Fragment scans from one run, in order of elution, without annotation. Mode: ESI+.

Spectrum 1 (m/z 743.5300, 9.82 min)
strong (>30%): 738.5074 737.5031 679.4637 563.3754 525.3506 505.3293 496.3313 467.8088 467.3074 447.2956 438.2906 409.2686 389.2519 337.1023 313.2003 291.2173 232.1133 186.1232 157.1232
medium (5-30%): 583.8939 524.3448 496.8307 410.2722 409.7735 380.2400

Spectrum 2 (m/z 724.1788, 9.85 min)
strong (>30%): 679.4600 621.4180 563.3816 554.3762 525.3486 505.3347 496.8304 496.3332 447.2926 438.7860 438.2880 409.2670 389.2577 380.7427 233.1720 186.1214 175.1344 117.0906 108.0865 99.0811
medium (5-30%): 612.4212 524.3459 409.7698 380.2448 337.1048 157.1207 115.0761 87.0452

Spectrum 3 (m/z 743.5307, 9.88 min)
strong (>30%): 738.5269 737.5046 679.4609 621.4263 563.3794 554.8776 525.8513 525.3445 505.3293 496.8332 496.3198 467.8055 467.3065 447.2860 438.7898 438.2897 409.7706 409.2681 380.7538 380.2451 337.1057 313.2002 186.1238 175.1289 157.1196 157.1044 117.0902 87.0448

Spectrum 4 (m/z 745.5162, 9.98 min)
strong (>30%): 745.5184
medium (5-30%): 737.5073 679.4650 621.4114 583.3897 563.3766 554.8731 554.3731 525.8507 525.3541 505.3355 496.8304 496.3287 467.8137 467.3061 447.2891 438.7955 438.2866 409.7708 409.2687 389.2483 380.2445 371.2410 351.2268 337.1046 175.1324 117.0904 99.0802

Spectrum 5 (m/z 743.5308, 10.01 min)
strong (>30%): 737.4939 680.4755 679.4642 621.4200 612.4181 563.3759 554.3765 525.3547 505.3327 496.8336 496.3271 467.8088 467.3080 447.2938 438.7855 438.2862 409.2672 389.2529 380.2465 337.1031 233.1737 215.1449 186.1230 175.1332 117.0914 108.0865
medium (5-30%): 583.8955 506.3344

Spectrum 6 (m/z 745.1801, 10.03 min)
strong (>30%): 745.1824
medium (5-30%): 737.5029 679.4620 621.4202 563.3747 554.3769 505.3370 496.3314 467.3115 447.2942 438.2901 409.2694 380.2462 186.1228 175.1323 117.0911
weak (<5%): 641.4332 525.8541 525.3539 467.8087 438.7945 429.2872 409.7699 389.2480 351.2254 337.1042 233.1757 99.0803

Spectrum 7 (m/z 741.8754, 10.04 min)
strong (>30%): 738.5046 737.5106 679.4634 621.4200 583.8931 583.3961 563.3807 554.3739 525.3505 505.3307 496.8362 496.3313 467.8134 467.3095 447.2920 438.7892 438.2891 409.7684 409.2688 389.2487 380.2455 313.1958 233.1766 186.1222 175.1332 117.0917
medium (5-30%): 380.7488 115.0770

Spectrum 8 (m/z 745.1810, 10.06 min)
strong (>30%): 745.1814
medium (5-30%): 737.5036 621.4174 563.3795 554.8766 554.3750 525.3500 496.3335 467.3089 447.2926 438.2855 409.2684 175.1322 117.0909
weak (<5%): 738.5046 679.4658 622.4208 496.8320 467.8202 438.7911 409.7715 389.2485 380.2428 233.1763 203.0930 186.1223 115.0762 99.0807

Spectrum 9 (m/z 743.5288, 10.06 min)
strong (>30%): 738.5026 737.4962 679.4617 621.4182 563.3783 554.8796 554.3735 525.8512 525.3497 505.3326 496.8372 496.3279 467.8113 467.3074 447.2935 438.2874 409.7706 409.2660 389.2480 380.2482 351.2300 233.1751 175.1339 117.0911
medium (5-30%): 680.4579 622.4266 273.1891 87.0445

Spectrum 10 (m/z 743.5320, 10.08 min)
strong (>30%): 738.4986 737.5015 679.4596 621.4178 583.3954 563.3772 554.3719 525.3519 505.3312 496.8309 496.3293 467.8075 467.3072 447.2935 438.7919 438.2885 409.7714 409.2692 389.2485 380.2425 351.2231 233.1742 186.1263 175.1317 157.1224 117.0917
medium (5-30%): 583.8885 554.8723

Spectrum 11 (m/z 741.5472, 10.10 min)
strong (>30%): 737.4982 679.4654 621.4204 583.3937 563.3787 554.8769 554.3753 525.8556 525.3505 505.3336 496.8334 496.3310 467.8119 467.3099 447.2911 438.7919 438.2903 409.7689 409.2668 389.2505 380.7493 380.2477 351.2241 233.1734 186.1254 175.1330 157.1235 117.0900

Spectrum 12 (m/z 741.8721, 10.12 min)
strong (>30%): 737.5015 680.4620 679.4585 622.4218 621.4172 583.8901 563.3779 554.3751 525.8561 525.3536 505.3331 496.8325 496.3289 467.8089 467.3109 447.2924 438.7870 438.2862 409.7688 409.2665 389.2487 380.2457 233.1727 186.1241 175.1331 157.1246 117.0910 87.0443

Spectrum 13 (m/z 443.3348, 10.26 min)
strong (>30%): 443.3326
medium (5-30%): 441.3124 389.1674 333.0992 315.0930 259.0334 179.0643
weak (<5%): 139.0730

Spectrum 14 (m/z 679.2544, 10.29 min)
strong (>30%): 365.1358 337.1043
medium (5-30%): 366.1395 338.1081
weak (<5%): 367.1407

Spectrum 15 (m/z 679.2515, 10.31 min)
strong (>30%): 365.1359 337.1045
medium (5-30%): 366.1397 338.1069

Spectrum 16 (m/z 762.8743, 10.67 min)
strong (>30%): 737.4984 679.4689 621.4210 563.3768 525.3459 505.3358 496.3329 467.8086 467.3131 447.2918 438.2861 409.2653 380.2458 233.1745 232.1162 175.1341 117.0908
medium (5-30%): 738.5219 583.4019 554.3812 526.3492 438.7982 409.7706 389.2583 291.2156 261.1342 255.1616 115.0730

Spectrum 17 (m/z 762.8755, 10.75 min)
strong (>30%): 737.4985 679.4672 621.4158 583.4005 563.3756 554.3752 525.3542 505.3349 496.3290 467.8128 467.3050 447.2894 438.7969 438.2856 409.2689 389.2505 371.2408 313.1982 233.1737 232.1169 215.1475 186.1247 175.1349 174.0707 157.1239 155.0793 117.0909 108.0864

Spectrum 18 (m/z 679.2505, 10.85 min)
strong (>30%): 365.1352 337.1041
medium (5-30%): 366.1400 338.1042

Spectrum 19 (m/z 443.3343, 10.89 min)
strong (>30%): 443.3329
medium (5-30%): 389.1726 333.1114 315.0936 277.0458 259.0310

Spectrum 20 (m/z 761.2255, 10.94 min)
strong (>30%): 738.5076 737.5031 679.4605 621.4219 583.3938 563.3839 554.3710 525.8549 505.3381 496.8283 496.3303 468.3154 467.8081 467.3122 447.2921 438.7906 438.2902 409.7669 409.2650 389.2498 380.2473 233.1757 186.1235 175.1304 117.0921 115.0754 108.0851 99.0813

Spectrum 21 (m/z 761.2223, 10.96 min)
strong (>30%): 737.5002 679.4547 621.4171 583.3904 563.3747 554.8767 554.3677 525.3477 505.3348 496.3354 467.8091 467.3082 447.2927 438.7824 438.2975 409.2679 389.2521 380.2449 371.2384 342.2228 313.1983 233.1746 175.1335 157.1224 157.1009 117.0913 108.0852 99.0808

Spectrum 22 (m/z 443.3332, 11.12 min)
strong (>30%): 443.3366
medium (5-30%): 441.3183 389.1682 343.1584 333.1056 315.0937 259.0317 179.0666
weak (<5%): 390.1702 371.1513

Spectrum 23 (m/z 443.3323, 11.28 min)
strong (>30%): 443.3331
medium (5-30%): 441.3217 389.1652 333.1065 315.0967 259.0328 179.0673
weak (<5%): 390.1682 147.1148

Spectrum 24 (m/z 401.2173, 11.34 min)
strong (>30%): 399.3076
medium (5-30%): 354.1772 353.6800 353.1846 352.6778 324.6524 264.0987 248.0631 115.9642
weak (<5%): 271.1049 246.0894 208.0393 191.1400 105.0331

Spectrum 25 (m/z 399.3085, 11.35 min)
strong (>30%): 399.3078
medium (5-30%): 352.6802
weak (<5%): 397.2949 354.1832 353.6789 353.1733 325.1495 147.1169 133.9755 117.9581 115.9615

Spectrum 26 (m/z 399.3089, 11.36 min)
strong (>30%): 399.3078
medium (5-30%): 352.6809
weak (<5%): 397.2923 264.1036 197.0439 147.1168 117.9594

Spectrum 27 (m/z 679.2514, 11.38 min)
strong (>30%): 365.1366 337.1044
medium (5-30%): 366.1383 338.1074

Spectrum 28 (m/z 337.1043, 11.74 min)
strong (>30%): 337.1049
medium (5-30%): 335.1794
weak (<5%): 133.9722

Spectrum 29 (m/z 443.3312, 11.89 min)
strong (>30%): 443.3339
medium (5-30%): 441.3192 389.1703 371.1588 333.1031 315.0911 259.0359 179.0685
weak (<5%): 287.1029 197.0773

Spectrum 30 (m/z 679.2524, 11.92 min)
strong (>30%): 365.1354 337.1047
medium (5-30%): 366.1386 338.1067

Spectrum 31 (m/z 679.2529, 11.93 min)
strong (>30%): 365.1356 337.1039
medium (5-30%): 366.1396 338.1077

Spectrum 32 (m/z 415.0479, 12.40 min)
strong (>30%): 149.0599
medium (5-30%): 284.0276 283.0255 238.9980 212.9832 195.0101 168.9952 150.9833 150.0636 105.0352
weak (<5%): 265.0166 257.0108 230.9936 194.9744 151.9887 106.0356

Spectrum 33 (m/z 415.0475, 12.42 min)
strong (>30%): 149.0596 105.0334
medium (5-30%): 283.0251 265.0143 238.9990 212.9835 195.0116 168.9937 150.9833 150.0637
weak (<5%): 257.0087 240.0033 230.9916 194.9729

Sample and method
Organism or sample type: Homo sapiens
Mass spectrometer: maXis
Preparation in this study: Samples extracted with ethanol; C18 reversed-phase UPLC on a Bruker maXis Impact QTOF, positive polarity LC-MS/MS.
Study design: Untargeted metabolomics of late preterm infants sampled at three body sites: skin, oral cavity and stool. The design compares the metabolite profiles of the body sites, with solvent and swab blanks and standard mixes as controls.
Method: C18 RP-UPLC maXis Impact positive mode
Clinical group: healthy late preterm infant
Material: feces
